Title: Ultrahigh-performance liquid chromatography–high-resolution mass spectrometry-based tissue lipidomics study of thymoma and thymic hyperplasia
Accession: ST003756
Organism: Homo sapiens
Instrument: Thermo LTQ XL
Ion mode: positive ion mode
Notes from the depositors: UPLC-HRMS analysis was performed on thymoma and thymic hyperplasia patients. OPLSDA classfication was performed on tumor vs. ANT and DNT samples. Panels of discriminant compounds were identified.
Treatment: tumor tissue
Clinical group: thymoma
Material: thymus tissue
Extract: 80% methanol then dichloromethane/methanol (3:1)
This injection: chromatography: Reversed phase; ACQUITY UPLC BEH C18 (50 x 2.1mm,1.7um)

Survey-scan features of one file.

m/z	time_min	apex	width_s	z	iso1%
760.582	14.22	8.4e3	29	-	-
688.606	14.22	5.4e3	14	-	-
575.585	14.22	5.4e3	34	1	39
198.654	14.22	5.2e3	3	-	-
853.684	14.22	5.1e3	16	-	-
716.636	14.24	9.9e3	9	-	-
813.660	14.26	7.4e4	7	1	43
709.691	14.26	1.3e4	15	1	34
814.633	14.26	1.1e4	8	-	-
813.595	14.26	1.0e4	10	-	-
630.616	14.26	6.2e3	11	-	-
254.284	14.26	5.1e3	11	-	-
664.633	14.27	1.1e4	12	1	45
196.766	14.27	1.1e4	7	-	-
951.631	14.27	9.8e3	7	1	46
835.662	14.29	4.4e4	9	1	50
814.717	14.29	3.1e4	8	-	-
825.659	14.29	1.4e4	9	2	112
203.424	14.29	1.2e4	10	-	-
1017.624	14.29	7.3e3	13	1	59
198.662	14.29	6.6e3	20	-	-
883.645	14.31	6.6e4	10	1	47
842.660	14.31	5.2e4	9	1	51
972.731	14.31	4.3e4	7	1	54
892.675	14.31	2.6e4	7	1	55
814.722	14.31	2.1e4	7	-	-
196.768	14.31	1.1e4	28	-	-
732.588	14.31	8.2e3	11	1	36
852.680	14.31	7.9e3	13	-	-
622.630	14.31	6.3e3	13	-	-
203.674	14.31	5.9e3	9	-	-
151.061	14.31	5.1e3	71	-	-
851.637	14.31	5.0e3	9	-	-
549.570	14.32	5.0e4	10	1	31
813.788	14.32	1.5e4	7	1	53
813.766	14.32	1.3e4	7	1	53
813.578	14.32	1.3e4	7	-	-
813.524	14.32	6.3e3	11	3	84
814.594	14.32	5.2e3	6	-	-
558.558	14.34	6.5e3	14	1	51
